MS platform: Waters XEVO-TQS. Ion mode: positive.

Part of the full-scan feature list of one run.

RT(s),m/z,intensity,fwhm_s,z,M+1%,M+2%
754,818.016,1.1e8,5,2,92,-
754,792.146,1.1e8,4,-,-,-
754,817.953,1.1e8,5,2,111,-
754,819.724,1.1e8,4,2,124,-
754,792.019,1.1e8,4,2,83,-
754,792.209,1.1e8,4,-,-,-
754,792.082,1.0e8,4,-,-,-
754,792.335,1.0e8,4,-,-,-
754,817.890,1.0e8,4,2,123,-
754,792.399,9.9e7,4,-,-,-
754,869.694,9.0e7,54,-,-,-
754,791.956,8.8e7,4,2,108,-
755,139.629,1.3e8,8,-,-,-
755,139.693,1.3e8,7,-,-,-
755,139.756,1.3e8,8,-,-,-
755,139.566,1.3e8,7,-,-,-
755,139.503,1.3e8,7,-,-,-
755,139.882,1.3e8,8,-,-,-
755,139.946,1.3e8,8,-,-,-
755,140.009,1.3e8,8,-,-,-
755,140.072,1.3e8,8,-,-,-
755,140.135,1.3e8,7,-,-,-
755,139.819,1.3e8,7,-,-,-
762,89.660,1.3e8,22,-,-,-
762,89.723,1.3e8,21,-,-,-
762,89.596,1.3e8,23,-,-,-
762,89.090,1.3e8,20,-,-,-
762,89.027,1.3e8,19,-,-,-
762,89.407,1.3e8,22,-,-,-
762,89.470,1.3e8,22,-,-,-
762,89.154,1.3e8,22,-,-,-
762,89.533,1.3e8,22,-,-,-
762,89.343,1.3e8,21,-,-,-
762,89.280,1.3e8,21,-,-,-
762,89.217,1.3e8,23,-,-,-
764,89.786,1.3e8,20,-,-,-
764,114.012,1.3e8,20,-,-,-
764,88.964,1.3e8,17,-,-,-
765,113.569,1.3e8,17,-,-,-
765,113.506,1.3e8,16,-,-,-
765,113.632,1.3e8,17,-,-,-
765,114.138,1.3e8,19,-,-,-
765,114.075,1.3e8,19,-,-,-
765,113.949,1.3e8,19,-,-,-
765,113.885,1.3e8,19,-,-,-
765,113.822,1.3e8,19,-,-,-
765,113.759,1.3e8,19,-,-,-
765,113.696,1.3e8,19,-,-,-
765,155.000,1.3e8,16,-,-,-
765,154.747,1.3e8,17,-,-,-
765,155.822,1.3e8,12,-,-,-
765,155.759,1.3e8,11,-,-,-
765,155.885,1.3e8,11,-,-,-
765,155.949,1.3e8,11,-,-,-
765,155.696,1.3e8,11,-,-,-
765,156.012,1.2e8,11,-,-,-
765,155.632,1.2e8,11,-,-,-
765,156.075,1.2e8,12,-,-,-
765,155.569,1.1e8,13,-,-,-
765,155.506,1.1e8,11,-,-,-
765,155.443,1.0e8,12,-,-,-
765,89.913,1.0e8,12,-,-,-
765,156.202,9.6e7,12,-,-,-
766,113.443,1.3e8,14,-,-,-
766,114.202,1.3e8,17,-,-,-
766,141.970,1.3e8,15,-,-,-
766,141.906,1.3e8,15,-,-,-
766,141.780,1.3e8,15,-,-,-
766,154.494,1.3e8,15,-,-,-
766,154.557,1.3e8,16,-,-,-
766,154.620,1.3e8,16,-,-,-
766,154.936,1.3e8,17,-,-,-
766,154.683,1.3e8,16,-,-,-
766,141.527,1.3e8,13,-,-,-
766,156.138,1.1e8,11,-,-,-
766,138.111,1.1e8,15,-,-,-
766,137.542,1.0e8,15,-,-,-
766,89.976,8.5e7,12,-,-,-
767,141.653,1.3e8,15,-,-,-
767,155.126,1.3e8,16,-,-,-
767,154.873,1.3e8,19,-,-,-
767,154.810,1.3e8,17,-,-,-
767,155.063,1.3e8,17,-,-,-
767,141.717,1.3e8,15,-,-,-
767,142.159,1.3e8,13,-,-,-
767,114.265,1.3e8,13,-,-,-
767,137.985,1.2e8,15,-,-,-
767,138.048,1.2e8,15,-,-,-
767,137.858,1.2e8,15,-,-,-
767,137.732,1.2e8,15,-,-,-
767,137.668,1.1e8,15,-,-,-
767,142.223,1.1e8,13,-,-,-
767,137.605,1.1e8,15,-,-,-
767,155.379,1.0e8,13,-,-,-
767,182.957,9.3e7,13,-,-,-
767,183.021,9.1e7,13,-,-,-
767,137.479,9.0e7,15,-,-,-
767,182.831,8.7e7,13,-,-,-
768,89.849,1.3e8,15,-,-,-
768,141.590,1.3e8,15,-,-,-
